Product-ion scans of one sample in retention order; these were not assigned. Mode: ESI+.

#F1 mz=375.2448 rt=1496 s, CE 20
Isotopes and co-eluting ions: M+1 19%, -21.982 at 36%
MZ | 375.244 | 155.856 | 181.974 | 253.856 | 80.946 | 126.034 | 127.918 | 288.094 | 301.877 | 301.950
int | 100 | 9 | 9 | 6 | 2 | 2 | 2 | 2 | 2 | 2

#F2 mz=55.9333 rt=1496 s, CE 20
MZ | 55.932 | 50.157
int | 100 | 10

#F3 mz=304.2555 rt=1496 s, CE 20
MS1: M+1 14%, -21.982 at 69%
MZ | 130.978 | 149.925 | 245.913 | 53.004 | 80.971 | 98.932 | 172.137 | 181.817 | 205.124 | 260.850
int | 100 | 64 | 46 | 15 | 15 | 15 | 15 | 15 | 15 | 15

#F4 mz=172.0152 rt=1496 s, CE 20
MZ | 62.543 | 72.689 | 77.435 | 101.361 | 148.281 | 152.040
int | 100 | 100 | 100 | 100 | 100 | 100

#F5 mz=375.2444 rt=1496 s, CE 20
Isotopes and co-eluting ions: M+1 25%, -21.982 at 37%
MZ | 375.247 | 155.959 | 123.123 | 260.959 | 234.073 | 249.083 | 373.228 | 52.901 | 64.940 | 103.857
int | 100 | 16 | 15 | 10 | 10 | 9 | 7 | 3 | 3 | 3

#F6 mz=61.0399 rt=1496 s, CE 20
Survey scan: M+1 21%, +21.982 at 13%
MZ | 44.013 | 43.982 | 42.209 | 51.511
int | 100 | 95 | 24 | 24

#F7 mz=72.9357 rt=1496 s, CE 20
MZ | 44.991 | 58.439 | 44.328 | 44.911 | 45.396 | 46.761 | 56.451 | 56.736 | 62.243 | 69.939
int | 100 | 49 | 26 | 26 | 26 | 26 | 26 | 26 | 26 | 26

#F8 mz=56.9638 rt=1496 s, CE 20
MZ | 43.193 | 41.031
int | 100 | 90

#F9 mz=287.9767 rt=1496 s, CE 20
MZ | 55.055 | 96.036 | 104.988 | 118.843 | 125.044 | 131.019 | 156.002 | 169.966 | 184.090 | 187.068
int | 100 | 21 | 21 | 21 | 21 | 21 | 21 | 21 | 21 | 21

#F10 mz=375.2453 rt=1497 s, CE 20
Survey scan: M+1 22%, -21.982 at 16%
MZ | 375.247 | 61.037 | 185.112 | 307.189 | 45.033 | 199.958 | 341.234 | 75.946 | 92.025 | 125.164
int | 100 | 17 | 17 | 15 | 14 | 13 | 9 | 3 | 3 | 3

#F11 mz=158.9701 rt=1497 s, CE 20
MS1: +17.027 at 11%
MZ | 56.941 | 55.933 | 70.956 | 60.930 | 59.053 | 90.947 | 78.101 | 85.886 | 92.007 | 149.074
int | 100 | 40 | 34 | 25 | 22 | 19 | 5 | 5 | 5 | 5

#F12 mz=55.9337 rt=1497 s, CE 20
MZ | 55.932 | 41.031 | 53.056
int | 100 | 8 | 8

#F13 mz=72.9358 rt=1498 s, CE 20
MZ | 55.932 | 41.212 | 42.274 | 50.982 | 59.741 | 64.575
int | 100 | 9 | 9 | 9 | 9 | 9

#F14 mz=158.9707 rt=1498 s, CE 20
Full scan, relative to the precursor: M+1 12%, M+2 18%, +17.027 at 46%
MZ | 56.942 | 55.934 | 59.050 | 43.026 | 78.869 | 129.173 | 131.072 | 148.158
int | 100 | 63 | 37 | 15 | 12 | 12 | 12 | 12

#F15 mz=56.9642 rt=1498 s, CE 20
MZ | 46.313 | 51.058
int | 100 | 100

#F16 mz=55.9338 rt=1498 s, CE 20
MZ | 55.933
int | 100

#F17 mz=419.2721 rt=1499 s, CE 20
MZ | 419.269 | 245.871 | 208.821 | 299.190 | 286.879 | 49.067 | 98.895 | 164.854 | 192.961 | 215.051
int | 100 | 43 | 23 | 23 | 13 | 7 | 7 | 7 | 7 | 7

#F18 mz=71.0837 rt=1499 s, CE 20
MZ | 55.937 | 47.120 | 48.287 | 49.092 | 66.230
int | 100 | 45 | 45 | 45 | 45

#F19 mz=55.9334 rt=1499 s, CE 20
MZ | 55.934 | 41.712 | 42.890 | 44.931 | 47.382
int | 100 | 14 | 14 | 14 | 14

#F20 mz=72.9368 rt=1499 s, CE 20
MZ | 55.933 | 72.937 | 57.934 | 47.868 | 54.242
int | 100 | 47 | 29 | 12 | 12

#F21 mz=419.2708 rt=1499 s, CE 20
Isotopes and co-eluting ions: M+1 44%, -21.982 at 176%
MZ | 85.099 | 293.956 | 373.945 | 83.966 | 139.142 | 191.969 | 351.044 | 401.224
int | 100 | 97 | 80 | 23 | 23 | 23 | 23 | 23

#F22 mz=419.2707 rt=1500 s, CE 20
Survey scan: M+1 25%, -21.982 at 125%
MZ | 419.270 | 41.038 | 189.828 | 187.098 | 216.090 | 272.933 | 322.299 | 381.442 | 392.909
int | 100 | 40 | 20 | 6 | 6 | 6 | 6 | 6 | 6

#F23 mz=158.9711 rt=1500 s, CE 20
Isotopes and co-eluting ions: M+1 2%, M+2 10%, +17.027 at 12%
MZ | 55.935 | 88.981 | 56.946 | 40.160 | 42.176 | 57.878 | 63.119 | 75.282 | 91.342 | 91.646
int | 100 | 64 | 54 | 13 | 13 | 13 | 13 | 13 | 13 | 13

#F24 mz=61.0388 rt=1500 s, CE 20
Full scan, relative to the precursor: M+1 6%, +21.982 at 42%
MZ | 49.498
int | 100

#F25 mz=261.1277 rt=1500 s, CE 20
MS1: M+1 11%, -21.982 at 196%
MZ | 261.126 | 141.931 | 42.046 | 48.016 | 122.001 | 160.182 | 180.123
int | 100 | 44 | 9 | 9 | 9 | 9 | 9

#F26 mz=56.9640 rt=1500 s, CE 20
MZ | 53.157
int | 100

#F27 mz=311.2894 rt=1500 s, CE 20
MZ | 162.812 | 104.024 | 241.033 | 131.009 | 135.991 | 149.051 | 157.034 | 293.279
int | 100 | 91 | 70 | 27 | 27 | 27 | 27 | 27

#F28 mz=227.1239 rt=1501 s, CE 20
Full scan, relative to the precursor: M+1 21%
MZ | 42.799 | 45.479 | 56.698 | 72.772 | 76.359 | 102.058 | 132.799 | 160.715 | 216.696 | 223.429
int | 100 | 100 | 100 | 100 | 100 | 100 | 100 | 100 | 100 | 100

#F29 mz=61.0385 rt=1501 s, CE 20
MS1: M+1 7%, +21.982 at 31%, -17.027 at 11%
MZ | 51.993
int | 100

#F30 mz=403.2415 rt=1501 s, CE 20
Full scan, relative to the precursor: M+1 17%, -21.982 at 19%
MZ | 403.242 | 312.293 | 244.866 | 133.841 | 175.848 | 212.262 | 254.282 | 349.327 | 384.308
int | 100 | 89 | 50 | 20 | 20 | 20 | 20 | 20 | 20

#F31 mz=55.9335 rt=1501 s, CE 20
MZ | 55.934 | 49.165
int | 100 | 15

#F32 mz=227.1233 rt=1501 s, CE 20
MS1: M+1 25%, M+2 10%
MZ | 121.061 | 184.966 | 72.042 | 198.852 | 220.208
int | 100 | 47 | 35 | 21 | 21

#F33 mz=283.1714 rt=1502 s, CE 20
MZ | 45.033 | 43.054 | 45.041 | 57.069 | 243.077 | 121.100 | 55.053 | 120.942 | 119.037 | 133.089
int | 100 | 46 | 23 | 18 | 17 | 17 | 15 | 15 | 14 | 12

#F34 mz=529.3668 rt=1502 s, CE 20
MZ | 409.868 | 121.064 | 313.912 | 348.795 | 492.669 | 276.776 | 335.248 | 65.009 | 92.016 | 136.946
int | 100 | 90 | 67 | 49 | 49 | 47 | 47 | 18 | 18 | 18

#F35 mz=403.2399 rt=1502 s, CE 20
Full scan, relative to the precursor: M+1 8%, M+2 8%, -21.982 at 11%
MZ | 403.242 | 282.871 | 303.958 | 267.099 | 116.021 | 130.969 | 244.257 | 265.194 | 341.963 | 373.654
int | 100 | 33 | 29 | 28 | 8 | 8 | 8 | 8 | 8 | 8

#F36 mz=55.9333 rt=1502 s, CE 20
MZ | 55.934 | 45.997 | 52.051
int | 100 | 17 | 17

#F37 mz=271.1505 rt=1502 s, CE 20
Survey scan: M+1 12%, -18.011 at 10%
MZ | 57.069 | 212.145 | 54.046 | 53.038 | 55.933 | 229.962 | 149.916 | 68.889 | 86.929 | 96.954
int | 100 | 79 | 64 | 58 | 49 | 42 | 37 | 12 | 12 | 12

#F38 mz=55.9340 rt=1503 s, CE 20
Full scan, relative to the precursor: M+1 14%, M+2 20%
MZ | 55.934
int | 100

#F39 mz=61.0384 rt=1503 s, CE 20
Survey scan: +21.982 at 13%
MZ | 43.983 | 53.711 | 56.631 | 57.554
int | 100 | 32 | 32 | 32

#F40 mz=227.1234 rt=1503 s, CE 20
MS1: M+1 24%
MZ | 41.037 | 139.177 | 204.940 | 94.983
int | 100 | 47 | 26 | 24

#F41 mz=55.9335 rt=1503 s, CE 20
MZ | 44.561 | 55.932
int | 100 | 51

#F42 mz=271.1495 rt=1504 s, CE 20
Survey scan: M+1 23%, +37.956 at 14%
MZ | 133.908 | 148.990 | 254.240 | 169.176 | 184.169 | 209.819 | 218.890 | 225.277
int | 100 | 65 | 44 | 16 | 16 | 16 | 16 | 16

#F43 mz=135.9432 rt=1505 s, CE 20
MZ | 65.054 | 43.584 | 54.683 | 59.688 | 60.050 | 66.151 | 75.380 | 85.980 | 88.706 | 93.944
int | 100 | 90 | 90 | 90 | 90 | 90 | 90 | 90 | 90 | 90

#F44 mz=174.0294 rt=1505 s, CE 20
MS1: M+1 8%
MZ | 156.401 | 49.683 | 71.831 | 76.953 | 79.152 | 117.829 | 128.260 | 154.547 | 161.817
int | 100 | 90 | 90 | 90 | 90 | 90 | 90 | 90 | 90

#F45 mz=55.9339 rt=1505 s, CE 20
MZ | 55.934 | 44.259
int | 100 | 11

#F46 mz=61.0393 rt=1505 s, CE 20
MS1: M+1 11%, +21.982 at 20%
MZ | 40.207 | 43.911 | 51.709 | 52.839 | 56.821
int | 100 | 100 | 100 | 100 | 100

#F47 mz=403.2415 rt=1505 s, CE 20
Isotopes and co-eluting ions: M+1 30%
MZ | 323.369 | 295.823 | 403.242 | 118.965 | 193.809 | 209.819 | 252.890 | 303.731 | 338.068 | 345.670
int | 100 | 61 | 61 | 18 | 18 | 18 | 18 | 18 | 18 | 18

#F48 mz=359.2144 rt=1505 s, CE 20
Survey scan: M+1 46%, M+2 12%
MZ | 57.069 | 193.983 | 43.016 | 149.922 | 221.008 | 359.217 | 256.950 | 94.090 | 213.804 | 275.885
int | 100 | 80 | 64 | 62 | 52 | 46 | 18 | 16 | 16 | 16

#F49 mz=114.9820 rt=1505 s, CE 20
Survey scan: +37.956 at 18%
MZ | 53.001 | 59.741 | 66.202 | 73.210 | 74.716 | 83.216 | 91.583 | 92.387 | 93.554 | 101.551
int | 100 | 24 | 24 | 24 | 24 | 24 | 24 | 24 | 24 | 24

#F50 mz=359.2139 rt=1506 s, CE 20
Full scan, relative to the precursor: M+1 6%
MZ | 147.911 | 226.870 | 41.038 | 302.330 | 140.069 | 205.813 | 222.097 | 240.184 | 278.041 | 329.888
int | 100 | 68 | 65 | 30 | 14 | 14 | 14 | 14 | 14 | 14

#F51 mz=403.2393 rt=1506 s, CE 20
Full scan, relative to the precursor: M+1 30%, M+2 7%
MZ | 403.240 | 166.941 | 99.040 | 106.861 | 336.406 | 364.145 | 383.021 | 383.439 | 385.473
int | 100 | 64 | 14 | 14 | 14 | 14 | 14 | 14 | 14

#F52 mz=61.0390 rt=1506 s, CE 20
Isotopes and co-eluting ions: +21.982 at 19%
MZ | 58.964
int | 100

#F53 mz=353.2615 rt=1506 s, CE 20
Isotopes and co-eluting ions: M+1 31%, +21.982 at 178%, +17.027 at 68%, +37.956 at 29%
MZ | 45.038 | 40.960 | 276.889 | 252.084 | 276.901 | 212.920 | 112.989 | 161.138 | 200.883 | 248.159
int | 100 | 88 | 77 | 50 | 50 | 19 | 17 | 17 | 17 | 17

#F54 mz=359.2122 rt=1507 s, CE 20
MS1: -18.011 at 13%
MZ | 242.162 | 242.039 | 248.989 | 227.972 | 359.214 | 43.054 | 301.130 | 86.084 | 103.857 | 165.812
int | 100 | 88 | 69 | 62 | 62 | 48 | 31 | 21 | 21 | 21

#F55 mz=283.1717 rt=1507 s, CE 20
MZ | 45.033 | 57.070 | 69.066 | 73.028 | 89.057 | 156.137 | 132.100 | 43.054 | 177.161 | 95.084
int | 100 | 54 | 42 | 37 | 27 | 25 | 22 | 20 | 20 | 20

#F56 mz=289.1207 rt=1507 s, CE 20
MZ | 133.063 | 289.121 | 273.037 | 40.977 | 51.938 | 108.021 | 131.084 | 201.253 | 210.161 | 240.923
int | 100 | 67 | 54 | 17 | 17 | 17 | 17 | 17 | 17 | 17

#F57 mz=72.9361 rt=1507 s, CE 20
MZ | 55.937 | 70.484
int | 100 | 24

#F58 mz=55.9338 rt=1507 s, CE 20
MZ | 55.933 | 40.740
int | 100 | 9

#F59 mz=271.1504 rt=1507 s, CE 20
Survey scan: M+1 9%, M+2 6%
MZ | 71.048 | 65.036 | 141.958 | 254.247 | 68.962 | 143.177 | 151.065 | 206.152 | 209.801 | 232.796
int | 100 | 98 | 61 | 51 | 16 | 16 | 16 | 16 | 16 | 16

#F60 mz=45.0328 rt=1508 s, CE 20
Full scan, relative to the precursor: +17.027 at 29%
MZ | 40.655
int | 100

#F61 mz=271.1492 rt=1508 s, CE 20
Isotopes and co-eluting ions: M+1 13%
MZ | 55.933 | 242.251 | 254.264 | 254.244 | 133.901 | 180.915 | 224.151 | 53.078 | 93.081 | 170.787
int | 100 | 90 | 78 | 76 | 63 | 44 | 39 | 22 | 22 | 22

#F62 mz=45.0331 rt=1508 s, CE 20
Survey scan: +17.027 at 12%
MZ | 41.722
int | 100

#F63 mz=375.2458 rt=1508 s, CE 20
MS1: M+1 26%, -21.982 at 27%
MZ | 375.246 | 59.048 | 355.135 | 137.066 | 200.876 | 57.055 | 312.297 | 141.056 | 156.094 | 179.173
int | 100 | 17 | 17 | 14 | 9 | 5 | 4 | 3 | 3 | 3

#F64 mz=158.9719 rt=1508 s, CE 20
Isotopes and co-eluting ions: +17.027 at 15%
MZ | 56.941 | 66.098 | 43.017 | 57.047 | 88.895 | 96.904 | 115.058 | 121.904 | 141.871
int | 100 | 72 | 53 | 29 | 13 | 13 | 13 | 13 | 13

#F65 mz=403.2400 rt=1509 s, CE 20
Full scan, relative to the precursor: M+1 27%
MZ | 403.237 | 214.973 | 61.893 | 97.947 | 138.955 | 156.853 | 164.935 | 216.270 | 321.656 | 337.000
int | 100 | 67 | 14 | 14 | 14 | 14 | 14 | 14 | 14 | 14

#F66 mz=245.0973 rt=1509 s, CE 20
MZ | 156.981 | 159.090 | 42.005 | 48.016 | 142.158 | 163.103 | 234.737
int | 100 | 75 | 20 | 20 | 20 | 20 | 20

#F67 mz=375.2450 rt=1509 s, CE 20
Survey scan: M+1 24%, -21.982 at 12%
MZ | 375.247 | 69.086 | 87.070 | 101.855 | 112.047 | 142.955 | 145.887 | 156.035 | 199.067 | 231.754
int | 100 | 4 | 4 | 4 | 4 | 4 | 4 | 4 | 4 | 4

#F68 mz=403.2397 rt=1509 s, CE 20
MZ | 403.240 | 165.037 | 313.889 | 221.853 | 269.031 | 51.954 | 81.890 | 108.928 | 145.128 | 252.930
int | 100 | 50 | 45 | 40 | 26 | 8 | 8 | 8 | 8 | 8

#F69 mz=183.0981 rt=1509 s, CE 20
MZ | 56.942 | 50.968 | 137.993
int | 100 | 26 | 26

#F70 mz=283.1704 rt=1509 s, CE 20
MZ | 45.032 | 69.069 | 43.019 | 89.058 | 167.138 | 57.071 | 204.996 | 223.029 | 179.769 | 61.028
int | 100 | 93 | 54 | 43 | 43 | 28 | 24 | 16 | 13 | 10

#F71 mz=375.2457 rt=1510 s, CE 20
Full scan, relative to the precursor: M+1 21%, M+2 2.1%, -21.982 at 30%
MZ | 375.243 | 41.038 | 265.806 | 146.070 | 317.967 | 203.052 | 54.997 | 94.998 | 159.081 | 162.069
int | 100 | 10 | 9 | 7 | 5 | 5 | 2 | 2 | 2 | 2

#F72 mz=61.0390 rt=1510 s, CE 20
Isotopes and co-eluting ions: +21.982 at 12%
MZ | 59.503
int | 100

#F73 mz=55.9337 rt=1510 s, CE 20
MZ | 55.933 | 41.297 | 42.040 | 44.822 | 47.313
int | 100 | 17 | 17 | 17 | 17

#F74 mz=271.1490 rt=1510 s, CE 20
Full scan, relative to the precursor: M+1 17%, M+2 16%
MZ | 45.033 | 167.938 | 151.934 | 45.049 | 56.989 | 178.908 | 124.023 | 131.064 | 212.116 | 213.910
int | 100 | 57 | 46 | 31 | 30 | 24 | 8 | 8 | 8 | 8

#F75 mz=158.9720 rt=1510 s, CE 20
MZ | 56.941 | 43.055 | 46.484 | 51.447 | 63.607 | 66.324 | 88.598 | 106.799 | 151.854
int | 100 | 11 | 11 | 11 | 11 | 11 | 11 | 11 | 11

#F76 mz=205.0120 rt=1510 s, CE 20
MZ | 53.938 | 88.008 | 140.119 | 150.880 | 194.900 | 202.168
int | 100 | 20 | 20 | 20 | 20 | 20

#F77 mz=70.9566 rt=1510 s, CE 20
MZ | 55.932 | 42.569 | 44.586 | 51.691 | 63.199
int | 100 | 22 | 22 | 22 | 22

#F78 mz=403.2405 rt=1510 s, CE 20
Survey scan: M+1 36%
MZ | 403.242 | 281.931 | 113.844 | 221.221 | 299.987 | 396.988
int | 100 | 29 | 8 | 8 | 8 | 8

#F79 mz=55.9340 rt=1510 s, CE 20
MZ | 55.931
int | 100

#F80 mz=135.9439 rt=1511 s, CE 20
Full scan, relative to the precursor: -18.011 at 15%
MZ | 103.004 | 46.129 | 48.226 | 48.392 | 50.657 | 55.464 | 60.732 | 66.178 | 76.567 | 76.583
int | 100 | 36 | 36 | 36 | 36 | 36 | 36 | 36 | 36 | 36

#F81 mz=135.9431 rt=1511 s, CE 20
MZ | 59.683 | 62.253 | 69.098 | 93.260 | 93.898 | 115.115 | 127.426
int | 100 | 100 | 100 | 100 | 100 | 100 | 100

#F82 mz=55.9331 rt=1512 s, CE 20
MZ | 44.017
int | 100

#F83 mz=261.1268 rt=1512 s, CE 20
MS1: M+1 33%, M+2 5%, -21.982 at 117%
MZ | 261.130 | 43.017 | 141.067 | 44.040 | 109.941 | 143.904 | 214.816
int | 100 | 52 | 41 | 8 | 8 | 8 | 8

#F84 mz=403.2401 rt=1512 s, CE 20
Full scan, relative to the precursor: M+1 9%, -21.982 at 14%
MZ | 403.240 | 239.172 | 385.171 | 170.951 | 136.829 | 143.121 | 148.116 | 150.001 | 179.135 | 198.781
int | 100 | 51 | 17 | 16 | 14 | 14 | 14 | 14 | 14 | 14

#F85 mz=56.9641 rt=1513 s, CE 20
MZ | 56.964 | 44.620 | 52.509 | 54.820
int | 100 | 14 | 14 | 14

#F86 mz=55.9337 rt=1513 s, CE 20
MZ | 55.933 | 50.157 | 51.773
int | 100 | 4 | 4

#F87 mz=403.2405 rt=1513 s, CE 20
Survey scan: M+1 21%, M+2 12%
MZ | 403.236 | 289.905 | 207.868 | 342.906 | 85.015 | 126.067 | 207.033 | 225.917 | 229.984 | 241.966
int | 100 | 45 | 43 | 34 | 9 | 9 | 9 | 9 | 9 | 9

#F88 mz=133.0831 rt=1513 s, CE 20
MZ | 41.219 | 48.903 | 57.163 | 73.097 | 77.194 | 94.005 | 126.306
int | 100 | 100 | 100 | 100 | 100 | 100 | 100

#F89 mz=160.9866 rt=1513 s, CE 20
MZ | 75.031 | 84.000 | 123.129
int | 100 | 100 | 100

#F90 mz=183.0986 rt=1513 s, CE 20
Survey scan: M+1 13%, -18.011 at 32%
MZ | 42.602 | 50.522 | 67.252 | 75.694 | 83.664 | 84.783 | 102.252 | 108.219 | 118.527 | 122.613
int | 100 | 100 | 100 | 100 | 100 | 100 | 100 | 100 | 100 | 100

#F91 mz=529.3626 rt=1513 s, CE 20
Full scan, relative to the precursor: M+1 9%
MZ | 57.070 | 177.109 | 486.206 | 361.840 | 186.196 | 99.888 | 94.934 | 150.001 | 150.016 | 194.078
int | 100 | 70 | 68 | 63 | 22 | 17 | 15 | 15 | 15 | 15

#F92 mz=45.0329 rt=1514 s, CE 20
MZ | 43.711 | 44.050
int | 100 | 100

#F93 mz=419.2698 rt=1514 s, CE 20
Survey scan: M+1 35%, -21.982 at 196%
MZ | 419.275 | 251.919 | 409.792 | 359.213 | 83.029 | 148.051 | 195.867 | 217.047 | 254.156 | 273.764
int | 100 | 76 | 64 | 25 | 13 | 13 | 13 | 13 | 13 | 13

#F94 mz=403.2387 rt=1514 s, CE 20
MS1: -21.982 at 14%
MZ | 403.240 | 199.889 | 322.916 | 101.108 | 107.946 | 156.967 | 177.859 | 188.960 | 226.035 | 371.282
int | 100 | 47 | 41 | 11 | 11 | 11 | 11 | 11 | 11 | 11

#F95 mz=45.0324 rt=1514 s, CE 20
MZ | 41.299
int | 100

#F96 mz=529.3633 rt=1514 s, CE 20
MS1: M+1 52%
MZ | 85.104 | 359.204 | 146.107 | 132.101 | 207.110 | 291.229 | 529.367 | 403.226 | 360.892 | 289.212
int | 100 | 80 | 77 | 59 | 57 | 51 | 46 | 41 | 33 | 29

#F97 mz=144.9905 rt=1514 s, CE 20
MZ | 56.964 | 43.263 | 47.411 | 94.246 | 113.168 | 123.157
int | 100 | 20 | 20 | 20 | 20 | 20

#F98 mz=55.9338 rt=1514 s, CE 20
MZ | 55.933 | 47.437 | 53.791
int | 100 | 18 | 18

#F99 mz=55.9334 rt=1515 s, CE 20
MZ | 55.934 | 41.981 | 49.445
int | 100 | 6 | 6

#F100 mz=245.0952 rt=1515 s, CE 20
MZ | 43.054 | 141.956 | 58.838 | 109.601 | 134.063 | 210.505 | 226.262
int | 100 | 96 | 20 | 20 | 20 | 20 | 20

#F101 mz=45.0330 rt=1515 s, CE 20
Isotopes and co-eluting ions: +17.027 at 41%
MZ | 41.615
int | 100

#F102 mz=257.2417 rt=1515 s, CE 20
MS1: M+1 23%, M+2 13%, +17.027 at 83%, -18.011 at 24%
MZ | 45.033 | 136.957 | 47.040 | 240.233 | 223.897
int | 100 | 78 | 57 | 57 | 24

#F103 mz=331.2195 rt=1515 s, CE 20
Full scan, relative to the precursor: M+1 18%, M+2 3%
MZ | 331.221 | 130.976 | 113.950 | 131.984 | 241.997 | 55.933 | 59.054 | 137.129 | 57.068 | 45.035
int | 100 | 86 | 46 | 45 | 42 | 38 | 38 | 37 | 34 | 31

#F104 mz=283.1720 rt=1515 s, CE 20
MZ | 45.032 | 57.069 | 45.044 | 43.053 | 55.053 | 239.146 | 76.949 | 79.053 | 69.067
int | 100 | 26 | 19 | 16 | 15 | 15 | 15 | 10 | 4

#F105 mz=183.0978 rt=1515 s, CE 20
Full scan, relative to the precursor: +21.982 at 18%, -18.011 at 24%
MZ | 56.672 | 57.620 | 59.204 | 61.223 | 70.692 | 99.317 | 101.433 | 109.769 | 111.356 | 128.502
int | 100 | 100 | 100 | 100 | 100 | 100 | 100 | 100 | 100 | 100

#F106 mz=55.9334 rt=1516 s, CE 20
MZ | 45.032
int | 100

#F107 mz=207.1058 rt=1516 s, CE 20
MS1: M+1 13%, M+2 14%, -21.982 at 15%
MZ | 115.001 | 160.952 | 146.149 | 193.791
int | 100 | 77 | 15 | 15

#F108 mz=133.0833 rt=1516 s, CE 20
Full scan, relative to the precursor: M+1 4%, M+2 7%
MZ | 45.531 | 47.729 | 49.396 | 65.035 | 109.361 | 115.639
int | 100 | 69 | 69 | 69 | 69 | 69

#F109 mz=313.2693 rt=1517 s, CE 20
MZ | 41.038 | 74.063 | 65.988 | 95.004 | 188.200 | 220.175 | 259.289
int | 100 | 47 | 14 | 14 | 14 | 14 | 14

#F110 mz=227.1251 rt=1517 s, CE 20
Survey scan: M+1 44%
MZ | 77.039 | 126.044 | 190.910 | 53.037 | 133.122 | 220.777
int | 100 | 92 | 89 | 62 | 24 | 24

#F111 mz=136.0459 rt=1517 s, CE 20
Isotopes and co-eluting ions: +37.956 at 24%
MZ | 55.579 | 58.569 | 58.887 | 60.014 | 66.430 | 76.388 | 105.246 | 107.043
int | 100 | 100 | 100 | 100 | 100 | 100 | 100 | 100

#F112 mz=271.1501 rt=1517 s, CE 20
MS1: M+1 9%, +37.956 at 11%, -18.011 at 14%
MZ | 45.034 | 96.972 | 150.934 | 55.933 | 188.037 | 157.109 | 122.033 | 126.090 | 131.167 | 135.128
int | 100 | 62 | 55 | 54 | 36 | 23 | 16 | 16 | 16 | 16

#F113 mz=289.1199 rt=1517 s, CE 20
MZ | 116.959 | 171.963 | 47.037 | 129.173 | 168.919 | 191.786 | 269.207 | 287.135
int | 100 | 32 | 16 | 16 | 16 | 16 | 16 | 16

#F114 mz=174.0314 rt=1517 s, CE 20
MZ | 55.932 | 43.493 | 44.454 | 44.488 | 83.092 | 166.643
int | 100 | 30 | 30 | 30 | 30 | 30

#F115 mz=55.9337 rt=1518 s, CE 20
MZ | 55.934 | 55.868
int | 100 | 4

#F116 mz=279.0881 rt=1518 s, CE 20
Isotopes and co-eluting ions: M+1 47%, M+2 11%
MZ | 55.933 | 158.972 | 56.942 | 145.964 | 279.088 | 72.936 | 144.957 | 160.986 | 176.982 | 135.940
int | 100 | 98 | 59 | 53 | 50 | 48 | 40 | 38 | 36 | 34

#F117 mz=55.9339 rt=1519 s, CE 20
MZ | 41.284 | 48.892
int | 100 | 100

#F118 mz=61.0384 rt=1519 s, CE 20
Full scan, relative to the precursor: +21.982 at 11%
MZ | 43.985 | 42.013 | 43.301 | 45.043 | 54.708
int | 100 | 35 | 35 | 35 | 35

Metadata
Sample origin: Homo sapiens
Acquired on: Bruker TIMS tof MS
Study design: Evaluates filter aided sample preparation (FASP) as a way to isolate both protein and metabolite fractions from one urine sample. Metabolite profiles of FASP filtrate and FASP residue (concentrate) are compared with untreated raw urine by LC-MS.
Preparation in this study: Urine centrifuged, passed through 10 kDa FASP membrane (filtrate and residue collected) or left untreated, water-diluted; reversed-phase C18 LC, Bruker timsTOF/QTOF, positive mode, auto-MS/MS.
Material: urine
Extract: untreated raw urine
Sample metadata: chromatography: Reversed phase; Bruker Intensity Solo 1.8 C18-2 (2.1 × 100 mm 1.8 μm 90 Å); sample source: Urine
Dataset: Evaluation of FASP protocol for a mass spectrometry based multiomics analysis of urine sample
